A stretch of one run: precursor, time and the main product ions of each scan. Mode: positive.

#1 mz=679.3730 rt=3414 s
strong (>30%): 322.0368 323.3355 623.4980 662.2839
medium (5-30%): 184.0579 305.3186 567.5137 660.9339
weak (<5%): 323.9747 371.0991 511.4198 537.6867 581.6631 620.5667 624.5368

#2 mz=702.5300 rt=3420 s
strong (>30%): 390.3273 391.3162 392.2978 561.5927 684.6337
medium (5-30%): 311.2610 312.2450 313.2800 363.2759 364.2738 365.2997 366.3297
weak (<5%): 184.0917 337.3164 338.3196 339.3399 362.2906 393.2232 560.9824 562.4471 683.7606 685.4965

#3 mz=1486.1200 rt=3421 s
strong (>30%): 742.5623 760.7881 761.6807 762.8047 786.7590
medium (5-30%): 308.2000 578.6809 627.6845 629.6021 653.9352 716.3611 718.8248 719.7982 723.6704 724.7048 736.7026 744.7386 756.7915 758.8220 763.4908 768.8577 769.8783 783.8934 787.9109 807.8601 859.9473 884.7029 885.9575 910.1528 1361.2556 1365.0803
weak (<5%): 386.8340 726.6967 805.1866 1216.9739 1426.9746

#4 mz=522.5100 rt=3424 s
strong (>30%): 264.2687 265.2720 266.2753
medium (5-30%): 104.1072 184.0734 252.2686 253.2718 282.2793 283.2824 284.2856 504.5044 522.5172
weak (<5%): 95.0857 109.1010 121.1008 122.1049 135.1177 254.2756 256.2640 257.2668 258.2700 492.5032 504.3358

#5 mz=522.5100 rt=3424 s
strong (>30%): 264.2697 265.2558 504.5525
medium (5-30%): 184.0366 266.2493 283.2843 492.5627 503.6006
weak (<5%): 253.2599 256.2660 257.2598 258.2757 282.2952 284.2853 491.5942 502.5674 505.3864

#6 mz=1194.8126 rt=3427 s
strong (>30%): 675.4578 729.2848 731.5538 785.3202 841.3232 897.5873
medium (5-30%): 563.2899 619.3979 787.6295 843.5444 896.9003 899.7761 953.4009
weak (<5%): 727.4124 730.5709 782.6429 784.0178 786.2433 839.5525 842.2086 895.1738 898.8544 935.7776 954.3575 1009.7029

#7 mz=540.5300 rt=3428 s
strong (>30%): 184.0734
medium (5-30%): 106.8886 128.1550 134.8242 149.0440 159.9582 264.2702 265.2715 288.3398 291.0684 301.0585 371.7606 419.0307

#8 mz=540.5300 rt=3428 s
strong (>30%): 522.5990
medium (5-30%): 521.9720 523.3174
weak (<5%): 184.0405 283.2820 327.3389 457.4385 504.7639 507.2264 520.7205 524.3090

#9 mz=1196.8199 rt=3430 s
strong (>30%): 676.4635 677.4846 729.3118 730.3582 731.4215 732.5416 733.5713 785.3693 786.4580 787.4661 841.7885 842.7446 843.5547 898.5959 899.5668
medium (5-30%): 563.3348 564.3488 565.3878 619.4402 620.5005 621.4714 675.4983 788.5441 789.6035 840.4006 844.7223 845.6748 897.5906 900.8401 901.8380 954.3359 954.9463 955.5715
weak (<5%): 678.3908 728.1210 953.2015

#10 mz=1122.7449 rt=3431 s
strong (>30%): 546.4343 562.3741 636.5491 762.5585 798.8687 819.5223 856.4790 922.7321 947.3009 1104.9233
medium (5-30%): 422.1308 584.8041 618.7163 795.0115 913.9308 959.7278 1047.8748

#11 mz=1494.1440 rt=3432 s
strong (>30%): 734.7018 760.7042
medium (5-30%): 733.8216 748.7189 761.8329 774.7321 917.7657 943.7566
weak (<5%): 732.7303 735.7510 747.7914 759.2565 762.8159 786.7914 819.7968 845.7505 944.7720 1435.2512

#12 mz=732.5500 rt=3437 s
strong (>30%): 184.0211
medium (5-30%): 569.3842 570.4429 590.6105 591.6129
weak (<5%): 185.0203 205.0553 287.1656 292.3129 305.0968 397.2475 453.2993 509.3307 527.3906 713.6337 714.7483

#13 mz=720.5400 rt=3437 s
strong (>30%): 184.0734
medium (5-30%): 185.0771 579.5256
weak (<5%): 95.0854 104.1072 109.1017 125.0003 186.0775 265.2515 577.5170 578.5223

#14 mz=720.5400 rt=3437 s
strong (>30%): 579.6251
medium (5-30%): 184.0429 577.6203 578.6443
weak (<5%): 185.0424 186.0997 580.2267 581.1965 702.6770

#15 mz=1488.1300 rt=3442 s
strong (>30%): 578.7408 603.7438 627.7311 628.7650 629.7154 718.8097 768.5549 769.7150 786.7533 787.8506 788.6925 884.7980 885.8042 910.8639 911.7433
medium (5-30%): 308.1370 314.3391 451.6611 577.8752 604.6926 719.7180 728.3226 743.6285 744.7079 745.7941 758.8693 760.6672 761.8507 763.7759 770.8160 927.9113 1013.3843 1263.7587 1470.0137
weak (<5%): 606.7012 756.6841

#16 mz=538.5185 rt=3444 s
strong (>30%): 184.0734 264.2692
medium (5-30%): 97.8911 104.1069 226.0833 252.2757 299.0587 301.0590 324.2379 335.9446

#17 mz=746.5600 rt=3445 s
strong (>30%): 184.0263 605.6493
medium (5-30%): 184.9205 603.6273 604.6500 703.6276
weak (<5%): 186.0874 577.7730 606.5802 728.8036 729.6938

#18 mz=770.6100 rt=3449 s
strong (>30%): 184.0999 629.6435
medium (5-30%): 627.6711 628.7262
weak (<5%): 185.1419 630.2704 711.7075

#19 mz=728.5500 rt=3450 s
strong (>30%): 337.2738 338.2773 339.2804
medium (5-30%): 111.0293 184.0739 205.0425 239.0151 288.6868 320.9303 362.9614 390.2740 391.2770 392.2835 419.3859 444.4577 448.1906 496.9985 577.4974

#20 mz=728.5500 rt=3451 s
strong (>30%): 390.3575 391.3269 392.3057
medium (5-30%): 337.3644 338.3104 339.3100 388.3101 389.3199 709.7574 710.6533
weak (<5%): 340.3857 365.4080 393.0778 587.7394

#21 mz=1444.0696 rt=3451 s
strong (>30%): 390.3470 577.5874 578.6399 603.5620 604.6506 718.6359 719.5686 726.7498 727.6614 745.7034
medium (5-30%): 337.2560 391.4000 700.5876 701.8464 725.9304 744.7236 967.1556 967.9586
weak (<5%): 338.3743 362.3695 364.2404 365.3182 388.4142 460.3834 579.5840 585.6441 586.5953 605.4679 720.3783 721.3961 728.9569 760.7789 965.8768 993.9896 1304.6741 1426.8055

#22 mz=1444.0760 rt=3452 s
strong (>30%): 577.6050 603.5741 718.5615 726.6116
medium (5-30%): 337.3427 390.2858 578.6360 585.5537 700.6873 744.5823 966.9783
weak (<5%): 364.2729 365.2969 460.4490 462.3480 559.5546 579.7526 604.5397 700.0840 708.6304 719.7630 720.7759 724.5909 725.6889 727.4563 745.6793 965.0355 992.9431 1303.2697

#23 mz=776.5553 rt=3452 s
strong (>30%): 387.3437 390.3254
medium (5-30%): 184.0417 716.6272 758.6757
weak (<5%): 292.3395 388.2300 391.1926 591.6443 592.6149 635.7230 717.6342 718.6805

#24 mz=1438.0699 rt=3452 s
strong (>30%): 577.6173 578.5979 579.5863 718.5641 719.6235
medium (5-30%): 720.6353
weak (<5%): 580.4828 721.5157 760.7805

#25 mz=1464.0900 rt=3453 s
strong (>30%): 184.0733
medium (5-30%): 106.8843 125.0003 165.9846 169.8913 603.5374 604.5396 1151.0696 1233.6812 1269.3351 1300.7115 1337.3392 1403.3604 1436.2321 1457.3593
weak (<5%): 233.2146 233.9961 279.8875 711.4182 746.0345 942.9812 1151.3040

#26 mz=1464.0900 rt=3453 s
strong (>30%): 577.6638 578.6438 579.7002 603.6609 604.6544 605.6633 718.6437 719.6907 744.6724 745.6774 746.6561
medium (5-30%): 720.6653 943.7688
weak (<5%): 606.6564 743.4888 760.7185 786.8474 1323.4037

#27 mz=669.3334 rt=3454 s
strong (>30%): 295.2814 652.2513
medium (5-30%): 277.2534 340.0556 650.7452
weak (<5%): 181.1665

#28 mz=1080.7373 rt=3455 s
strong (>30%): 576.7321 1062.8925
medium (5-30%): 594.7570 738.8466 900.8671 918.8042
weak (<5%): 264.3181 441.3000 558.7245 593.7820 604.9862 620.5349 720.6259 756.8536 798.8142 895.9639 917.5006 1021.2188 1022.2272 1023.0632 1033.9110 1051.0049 1063.9189 1065.8301

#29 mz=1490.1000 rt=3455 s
strong (>30%): 184.0734
medium (5-30%): 137.8498 385.9269 501.4008 603.5356 604.5330 605.5341 697.9324 699.6212 989.8414 1151.1981 1233.5074 1269.6027 1298.3356 1403.3635

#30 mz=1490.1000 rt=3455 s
strong (>30%): 603.6064 604.6127 605.5889 744.6550 745.6591 746.7101
medium (5-30%): 760.8193 786.8087 970.8767
weak (<5%): 578.8530 629.5673 630.6656 703.7269 704.6498 718.9821 747.4235 759.7291 772.5706 787.8181 887.8391 889.9426 911.7963 970.1616 1348.4214 1349.4447

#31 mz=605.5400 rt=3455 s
strong (>30%): 265.3160 266.3257 321.3494
medium (5-30%): 135.1021 149.1300 151.1501 163.2024 247.2702 248.2845 267.2860 530.6491 531.6722 549.6539
weak (<5%): 136.1566 152.1112 165.1522 191.2382 303.3753 512.8254 529.7117 548.7581 587.7436

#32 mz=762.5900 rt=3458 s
strong (>30%): 184.0881 185.0511
medium (5-30%): 186.0816
weak (<5%): 498.4919 505.6000

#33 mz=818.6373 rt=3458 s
strong (>30%): 633.7551 800.7313
medium (5-30%): 184.0838 631.5944 632.6898 677.6530 758.7893 759.8137
weak (<5%): 242.1701 504.5023 635.0493 635.7205 662.7053 720.7213 760.6986 784.9183 801.8298

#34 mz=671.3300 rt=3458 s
strong (>30%): 295.2755 654.4376
medium (5-30%): 277.2532 297.2970 340.1264 340.9948 342.0522 653.4352
weak (<5%): 137.1032 151.0442 181.1298 279.7874 298.1016 357.3584 445.4424 553.7058 595.6241 642.8154 648.5455 651.6404

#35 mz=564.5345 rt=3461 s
strong (>30%): 107.0493 184.0734 264.2684
medium (5-30%): 108.0527 189.7980 252.2679 284.2965 475.7246 564.5350
weak (<5%): 105.0128 187.2280 210.9215 228.2367 298.2184 511.3010

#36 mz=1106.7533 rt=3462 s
strong (>30%): 505.1202 600.6964 602.7408 620.6473 944.2863 1089.2217
medium (5-30%): 353.3636 398.4591 465.9566 475.0240 501.4380 539.2873 546.3018 560.8157 601.6747 604.6846 631.8438 633.8591 780.8760 824.8800 908.7594 945.1224 1048.2324

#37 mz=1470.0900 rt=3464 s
strong (>30%): 603.6370 726.6755 744.6569
medium (5-30%): 390.2440 993.0488
weak (<5%): 337.3758 460.5067 585.6979 604.7048 605.7053 708.5311 725.7266 734.7753 743.6553 751.8455 1329.4037

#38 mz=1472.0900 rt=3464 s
strong (>30%): 603.6373 604.6289 605.6410 727.6353 744.7515 745.7021 746.6949
medium (5-30%): 390.2899 391.2633 585.7104 726.6675 728.6139 993.4818 994.1807 994.9630
weak (<5%): 337.3624 388.3531 389.4578 460.3820 461.3937 579.5465 587.1516 587.8002 629.6533 708.6588 709.7705 743.6624 786.9740 992.2897 995.7927 1288.2316 1331.5273

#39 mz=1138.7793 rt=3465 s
strong (>30%): 652.8267 814.7759 976.8401 1120.8781
medium (5-30%): 576.8802 778.8427 787.8365 861.6101 940.8232 1014.9990 1041.2777 1065.3263 1079.2703 1080.1271 1102.7419 1121.7308
weak (<5%): 331.2862 427.4530 524.2424 536.4373 617.3635 634.8744 719.2020 868.6058

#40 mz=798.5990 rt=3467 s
strong (>30%): 184.0556 739.6340
medium (5-30%): 657.6713
weak (<5%): 184.8269 615.7059 740.5378 755.6641

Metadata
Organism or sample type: Homo sapiens
Instrument: LTQ Orbitrap Velos
Preparation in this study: MPLEx chloroform/methanol extraction of cells; lipid (organic) phase dried and analysed by reversed-phase LC-MS/MS on LTQ Orbitrap Velos, positive mode, HSS T3 column.
Study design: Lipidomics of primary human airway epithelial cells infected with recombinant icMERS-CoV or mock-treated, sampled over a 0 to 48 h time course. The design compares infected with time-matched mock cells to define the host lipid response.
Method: lipidomics, positive mode, LC-MS/MS, LTQ Orbitrap Velos
Material: primary human airway epithelial cells
Extract: MPLEx chloroform/methanol, lipid phase
Time: 36 h
Treatment: icMERS-CoV infection
Data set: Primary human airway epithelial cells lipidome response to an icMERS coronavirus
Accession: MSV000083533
